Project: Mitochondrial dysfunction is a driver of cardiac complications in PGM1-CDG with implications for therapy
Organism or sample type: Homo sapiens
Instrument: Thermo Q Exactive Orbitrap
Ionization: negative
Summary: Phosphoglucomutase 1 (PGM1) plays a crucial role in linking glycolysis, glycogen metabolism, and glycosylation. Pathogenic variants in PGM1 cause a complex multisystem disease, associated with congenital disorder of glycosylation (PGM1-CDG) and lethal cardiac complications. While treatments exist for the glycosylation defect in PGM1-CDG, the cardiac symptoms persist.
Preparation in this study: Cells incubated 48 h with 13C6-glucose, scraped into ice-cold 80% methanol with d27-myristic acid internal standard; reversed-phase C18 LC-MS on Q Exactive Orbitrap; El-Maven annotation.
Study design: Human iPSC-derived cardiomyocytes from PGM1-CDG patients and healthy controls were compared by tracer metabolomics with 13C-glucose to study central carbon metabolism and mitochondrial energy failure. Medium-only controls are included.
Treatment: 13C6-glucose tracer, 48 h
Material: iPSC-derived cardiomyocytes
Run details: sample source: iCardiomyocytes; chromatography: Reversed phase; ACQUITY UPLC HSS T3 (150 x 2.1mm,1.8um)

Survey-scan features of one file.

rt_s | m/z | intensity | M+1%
1526 | 115.921 | 2.4e7 | -
1528 | 115.921 | 2.4e7 | -
1533 | 342.228 | 2.6e7 | 20
1535 | 141.092 | 2.1e7 | -
1537 | 115.921 | 2.7e7 | -
1541 | 87.045 | 2.1e7 | -
1545 | 282.207 | 3.1e7 | 17
1546 | 141.017 | 2.4e7 | -
1546 | 87.045 | 2.0e7 | -
1548 | 115.921 | 3.1e7 | -
1550 | 87.045 | 2.0e7 | -
1551 | 115.921 | 3.4e7 | -
1559 | 115.921 | 3.1e7 | -
1561 | 130.944 | 1.8e7 | -
1562 | 115.921 | 3.5e7 | -
1562 | 141.017 | 2.3e7 | -
1562 | 87.045 | 2.0e7 | -
1565 | 224.166 | 7.0e7 | 14
1565 | 385.270 | 3.1e7 | 21
1571 | 115.921 | 3.1e7 | -
1575 | 198.186 | 3.7e7 | 13
1578 | 293.175 | 2.6e7 | 18
1580 | 130.944 | 1.9e7 | -
1582 | 115.921 | 3.6e7 | -
1584 | 343.259 | 2.0e7 | 20
1590 | 115.921 | 3.4e7 | -
1591 | 399.322 | 2.1e7 | 25
1591 | 87.045 | 2.0e7 | -
1594 | 280.191 | 4.2e7 | -
1595 | 115.921 | 2.9e7 | -
1597 | 353.244 | 2.1e7 | 21
1598 | 348.265 | 4.4e7 | 21
1604 | 87.045 | 2.0e7 | -
1605 | 341.244 | 2.5e7 | 20
1611 | 115.921 | 3.4e7 | -
1612 | 265.228 | 4.2e7 | 17
1612 | 115.921 | 4.2e7 | -
1613 | 130.944 | 2.0e7 | -
1615 | 212.075 | 3.2e7 | -
1615 | 87.045 | 2.1e7 | -
